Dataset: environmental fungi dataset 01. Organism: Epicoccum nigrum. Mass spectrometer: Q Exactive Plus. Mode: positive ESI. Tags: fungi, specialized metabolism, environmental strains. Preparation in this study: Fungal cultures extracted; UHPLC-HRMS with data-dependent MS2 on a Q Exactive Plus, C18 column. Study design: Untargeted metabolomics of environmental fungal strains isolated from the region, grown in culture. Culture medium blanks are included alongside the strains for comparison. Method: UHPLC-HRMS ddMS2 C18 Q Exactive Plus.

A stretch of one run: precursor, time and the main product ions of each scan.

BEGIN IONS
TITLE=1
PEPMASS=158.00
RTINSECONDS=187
78.9977 14
97.0082 49
106.9924 28
111.0236 2
125.0028 100
139.0183 5
148.0186 2
158.0030 3
END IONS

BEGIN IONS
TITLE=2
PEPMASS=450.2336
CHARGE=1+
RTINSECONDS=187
55.0552 13
73.0290 3
83.0499 26
89.0239 3
99.0447 3
101.0601 5
111.0444 21
113.0601 9
127.0756 8
129.0547 4
155.0703 79
173.0809 15
217.1073 13
261.1333 3
389.1804 10
433.2071 100
450.2337 33
END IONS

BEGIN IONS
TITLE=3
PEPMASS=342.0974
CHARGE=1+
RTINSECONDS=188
79.0549 7
103.0548 25
107.0497 7
111.0444 2
120.0811 67
131.0493 6
139.0391 5
194.0448 14
195.0289 37
268.0974 4
280.0603 3
281.0682 4
294.0751 2
296.0918 88
314.1020 7
342.0977 100
END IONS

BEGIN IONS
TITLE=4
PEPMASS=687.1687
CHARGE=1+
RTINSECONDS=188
74.0619 3
173.8432 4
188.8750 3
347.1817 4
355.0789 100
430.8624 3
558.4122 3
END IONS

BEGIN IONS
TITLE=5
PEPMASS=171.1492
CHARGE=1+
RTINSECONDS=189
53.9399 1
55.0551 11
69.0706 4
72.0452 52
83.0862 13
89.0716 55
97.0080 6
107.0860 1
120.0237 3
126.9554 3
128.9516 1
130.0079 3
144.9663 1
148.0186 9
153.1275 1
171.1493 100
END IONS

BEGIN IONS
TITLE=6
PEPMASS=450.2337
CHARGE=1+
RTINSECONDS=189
55.0551 12
83.0499 21
101.0604 2
111.0445 18
113.0601 8
127.0756 9
137.0597 2
155.0703 67
173.0811 13
217.1066 11
389.1819 8
433.2070 100
450.2335 40
END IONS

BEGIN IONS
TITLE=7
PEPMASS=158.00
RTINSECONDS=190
78.9977 14
97.0081 49
106.9924 29
125.0028 100
139.0182 5
148.0184 3
END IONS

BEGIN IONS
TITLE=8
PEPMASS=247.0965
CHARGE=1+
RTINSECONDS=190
158.0726 3
169.0648 5
171.0803 4
186.0676 12
190.0630 7
198.0671 4
201.0910 32
205.0863 14
214.0627 21
229.0860 100
247.0965 87
END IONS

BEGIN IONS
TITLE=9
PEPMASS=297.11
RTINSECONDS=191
61.0110 1
73.0475 12
91.0582 18
115.0546 2
165.0703 1
166.0779 1
167.0846 1
178.0778 6
192.0932 1
193.1009 5
195.0809 1
209.0114 1
221.0962 1
223.0269 1
223.0753 3
225.0426 10
227.0220 3
229.0016 2
237.0915 1
238.0984 2
265.0206 1
266.0948 6
266.9993 31
267.1014 35
268.9778 2
279.0649 3
281.0510 11
283.0305 19
285.0103 1
297.1123 100
END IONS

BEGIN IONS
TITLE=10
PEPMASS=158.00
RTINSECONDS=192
78.9977 15
97.0082 48
106.9924 28
125.0028 100
139.0182 5
148.0187 3
158.0030 2
END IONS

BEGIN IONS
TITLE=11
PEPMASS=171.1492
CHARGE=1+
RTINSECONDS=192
53.9398 1
55.0551 9
69.0706 3
72.0451 52
83.0862 15
88.9530 3
89.0715 56
97.0082 7
103.9399 1
120.0236 3
126.9555 2
130.0083 1
144.9657 1
148.0186 7
171.1492 100
END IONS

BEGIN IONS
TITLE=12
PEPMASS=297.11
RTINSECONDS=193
73.0476 10
91.0582 13
165.0700 2
178.0777 4
193.1017 3
195.0810 1
221.0957 1
223.0275 2
223.0753 2
225.0431 6
227.0220 2
237.0909 3
238.0983 2
265.0201 1
266.0939 7
266.9993 25
267.1015 33
268.9781 1
281.0505 9
283.0304 16
285.0103 1
297.1122 100
END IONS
